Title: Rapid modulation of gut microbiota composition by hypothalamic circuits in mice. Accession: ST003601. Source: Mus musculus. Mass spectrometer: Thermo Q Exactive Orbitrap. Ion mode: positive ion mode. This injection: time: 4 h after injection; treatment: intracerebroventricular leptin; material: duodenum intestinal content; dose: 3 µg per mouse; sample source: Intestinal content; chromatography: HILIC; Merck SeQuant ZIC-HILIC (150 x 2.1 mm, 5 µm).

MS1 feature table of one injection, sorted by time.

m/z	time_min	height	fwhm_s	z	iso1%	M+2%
112.112	6.13	2.9e5	29	-	-	-
302.232	6.13	2.8e5	13	-	-	-
88.106	6.13	2.2e5	16	-	-	-
191.121	6.13	1.6e5	13	-	-	-
444.368	6.13	1.4e5	16	1	23	-
478.425	6.13	1.4e5	10	-	-	-
603.403	6.13	1.2e5	10	-	-	-
718.537	6.13	1.1e5	16	1	53	-
742.538	6.13	1.1e5	26	1	76	-
412.305	6.13	1.0e5	36	-	-	-
690.506	6.13	9.7e4	13	1	30	-
547.304	6.13	9.5e4	16	-	-	-
300.217	6.13	9.0e4	16	-	-	-
194.118	6.13	8.9e4	20	-	-	-
329.182	6.13	8.3e4	16	-	-	-
745.556	6.13	7.7e4	23	-	-	-
316.223	6.13	7.4e4	30	-	-	-
460.239	6.13	7.3e4	10	-	-	-
123.085	6.13	6.8e4	23	-	-	-
106.052	6.13	6.7e4	26	-	-	-
414.321	6.13	6.7e4	16	-	-	-
184.985	6.13	6.2e4	13	-	-	-
484.275	6.13	5.4e4	26	-	-	-
520.509	6.13	5.1e4	29	-	-	-
109.022	6.13	4.7e4	20	-	-	-
188.139	6.13	4.5e4	16	-	-	-
160.097	6.13	4.3e4	46	-	-	-
69.045	6.13	4.2e4	13	-	-	-
114.055	6.13	3.5e4	50	-	-	-
143.081	6.13	3.3e4	65	-	-	-
166.065	6.13	3.2e4	33	-	-	-
158.154	6.18	2.4e5	16	-	-	-
233.128	6.18	2.3e5	13	-	-	-
312.217	6.18	2.0e5	13	-	-	-
458.348	6.18	1.8e5	10	-	-	-
88.076	6.18	1.7e5	23	-	-	-
410.290	6.18	1.7e5	13	-	-	-
130.109	6.18	1.6e5	26	-	-	-
654.345	6.18	1.4e5	13	-	-	-
550.351	6.18	1.2e5	13	1	37	-
205.082	6.18	1.1e5	13	-	-	-
172.133	6.18	1.1e5	26	-	-	-
141.113	6.18	9.9e4	16	-	-	-
125.107	6.18	9.2e4	26	-	-	-
60.081	6.18	9.1e4	36	-	-	-
440.337	6.18	8.7e4	29	1	28	-
370.258	6.18	6.4e4	13	-	-	-
476.306	6.18	5.6e4	154	-	-	-
224.012	6.18	5.5e4	46	-	-	-
538.280	6.18	5.0e4	23	-	-	-
780.553	6.18	4.8e4	20	-	-	-
73.076	6.18	4.0e4	26	-	-	-
97.076	6.18	3.9e4	33	-	-	-
158.096	6.18	3.8e4	36	-	-	-
216.159	6.18	3.6e4	33	-	-	-
125.071	6.18	3.3e4	36	-	-	-
146.980	6.23	1.2e6	26	-	-	-
384.274	6.23	9.5e5	13	-	-	-
328.321	6.23	8.3e5	16	1	23	-
761.302	6.23	3.1e5	10	-	-	-
83.080	6.23	2.9e5	20	1	7	-
574.313	6.23	2.4e5	13	-	-	-
824.580	6.23	1.7e5	10	1	45	-
450.394	6.23	1.3e5	10	-	-	-
131.162	6.23	1.2e5	29	-	-	-
81.047	6.23	1.1e5	63	-	-	-
249.108	6.23	7.1e4	13	-	-	-
372.274	6.23	5.8e4	10	-	-	-
353.324	6.23	5.4e4	29	-	-	-
213.123	6.23	4.2e4	23	-	-	-
661.319	6.23	4.1e4	23	-	-	-
356.263	6.23	3.8e4	26	-	-	-
200.164	6.29	5.0e5	26	1	8	-
142.123	6.29	2.4e5	23	-	-	-
744.553	6.29	1.5e5	26	-	-	-
246.108	6.29	1.0e5	13	-	-	-
382.258	6.29	9.1e4	10	-	-	-
84.044	6.29	8.8e4	43	-	-	-
151.096	6.29	3.7e4	23	-	-	-
152.071	6.29	3.3e4	16	-	-	-
358.258	6.34	9.0e5	10	-	-	-
454.316	6.34	5.2e5	10	-	-	-
180.102	6.34	3.3e5	16	-	-	-
286.201	6.34	3.3e5	13	-	-	-
74.060	6.34	1.8e5	26	-	-	-
88.135	6.34	1.8e5	20	-	-	-
216.102	6.34	1.8e5	13	-	-	-
517.223	6.34	1.7e5	16	1	20	-
217.133	6.34	1.4e5	13	-	-	-
81.042	6.34	9.7e4	40	-	-	-
314.305	6.34	7.2e4	13	-	-	-
188.128	6.34	5.4e4	16	-	-	-
110.522	6.34	4.4e4	43	-	-	-
102.091	6.40	9.8e5	29	-	-	-
166.072	6.40	8.9e5	13	-	-	-
282.279	6.40	8.9e5	13	1	17	-
230.175	6.40	3.7e5	13	-	-	-
442.352	6.40	2.7e5	13	-	-	-
416.337	6.40	2.5e5	13	-	-	-
363.133	6.40	1.7e5	10	-	-	-
316.321	6.40	1.3e5	20	-	-	-
330.238	6.40	1.0e5	13	-	-	-
356.243	6.40	8.3e4	16	-	-	-
471.354	6.40	7.8e4	13	-	-	-
533.379	6.40	6.4e4	16	-	-	-
91.095	6.40	3.1e4	79	-	-	-
218.113	6.45	9.5e5	13	-	-	-
286.274	6.45	8.6e5	13	-	-	-
428.300	6.45	8.4e5	10	1	26	-
60.045	6.45	7.8e5	36	-	-	-
774.543	6.45	7.7e5	13	1	50	-
402.284	6.45	7.5e5	10	-	-	-
263.142	6.45	6.1e5	13	-	-	-
224.095	6.45	4.6e5	13	-	-	-
298.274	6.45	3.6e5	13	-	-	-
83.040	6.45	3.5e5	23	-	-	-
201.087	6.45	2.9e5	13	-	-	-
83.081	6.45	2.8e5	23	-	-	-
804.590	6.45	1.8e5	13	1	41	-
398.290	6.45	1.6e5	16	-	-	-
142.086	6.45	1.4e5	13	-	-	-
547.341	6.45	1.3e5	13	-	-	-
144.138	6.45	1.2e5	20	-	-	-
772.524	6.45	1.1e5	16	-	-	-
800.581	6.45	1.0e5	10	-	-	-
61.029	6.45	8.0e4	33	-	-	-
145.108	6.45	5.0e4	33	-	-	-
280.263	6.45	4.3e4	16	-	-	-
427.327	6.45	3.4e4	16	-	-	-
750.542	6.51	1.4e6	13	1	42	-
164.074	6.51	7.6e5	13	-	-	-
780.589	6.51	3.9e5	17	1	50	-
288.289	6.51	2.3e5	20	1	18	-
272.185	6.51	1.7e5	13	-	-	-
485.287	6.51	1.2e5	10	-	-	-
806.603	6.51	7.6e4	20	1	60	-
89.507	6.51	5.0e4	50	-	-	-
790.537	6.56	9.5e5	13	1	47	-
74.060	6.56	2.9e5	20	-	-	-
272.258	6.56	1.6e5	13	-	-	-
359.192	6.56	9.3e4	13	-	-	-
150.077	6.56	8.2e4	13	-	-	-
84.044	6.56	6.7e4	17	-	-	-
470.384	6.56	6.0e4	13	-	-	-
302.305	6.62	1.5e6	20	1	18	-
217.154	6.62	9.9e5	17	1	12	-
123.100	6.62	7.2e5	17	-	-	-
83.039	6.62	2.5e5	20	-	-	-
782.567	6.62	2.0e5	13	1	41	-
300.199	6.62	1.2e5	13	-	-	-
468.368	6.62	4.3e4	13	-	-	-
105.070	6.67	1.3e6	13	-	-	-
146.096	6.67	4.5e5	13	-	-	-
754.570	6.67	4.2e5	23	1	40	13
83.080	6.67	3.9e5	23	-	-	-
782.604	6.67	1.4e5	27	1	60	16
298.114	6.67	1.3e5	10	-	-	-
542.293	6.67	1.2e5	13	-	-	-
118.065	6.67	9.0e4	13	-	-	-
738.506	6.67	7.3e4	13	-	-	-
358.269	6.73	9.1e5	13	-	-	-
700.527	6.73	4.7e5	13	1	44	27
728.557	6.73	2.6e5	13	1	45	-
442.352	6.73	2.0e5	17	-	-	-
796.584	6.73	1.8e5	17	1	50	-
756.549	6.73	3.7e4	20	-	-	-
730.537	6.79	4.1e5	10	1	40	-
440.337	6.79	3.2e5	13	-	-	-
758.568	6.79	2.4e5	16	-	-	-
302.207	6.79	8.0e4	13	-	-	-
876.556	6.79	4.3e4	30	-	-	-
100.076	6.84	1.3e6	20	-	-	-
444.368	6.84	4.6e5	13	-	-	-
455.322	6.84	1.6e5	16	-	-	-
730.572	6.84	1.3e5	13	-	-	-
106.052	6.84	6.1e4	33	-	-	-
878.570	6.84	4.2e4	20	-	-	-
772.584	6.90	7.1e5	13	1	47	12
83.081	6.90	5.3e5	13	-	-	-
79.029	6.90	3.6e5	33	-	-	-
443.323	6.90	2.7e5	26	-	-	-
142.122	6.90	2.2e5	13	-	-	-
852.559	6.90	1.8e5	26	1	37	-
880.591	6.90	1.5e5	29	1	39	-
532.989	6.90	5.7e4	20	-	-	-
758.603	6.90	5.2e4	26	1	75	-
576.330	6.90	5.2e4	13	-	-	-
357.356	6.90	4.7e4	23	-	-	-
462.266	6.95	8.5e5	23	1	29	-
100.112	6.95	1.7e5	32	-	-	-
99.092	6.95	1.5e5	13	-	-	-
84.057	7.00	1.5e6	66	1	5	-
536.325	7.00	8.8e5	23	1	19	-
279.170	7.00	8.7e5	13	-	-	-
83.081	7.00	6.1e5	16	-	-	-
133.330	7.00	2.5e5	23	-	-	-
244.154	7.00	9.8e4	20	-	-	-
83.074	7.00	9.0e4	40	-	-	-
226.658	7.00	8.1e4	20	-	-	-
133.580	7.00	7.9e4	20	-	-	-
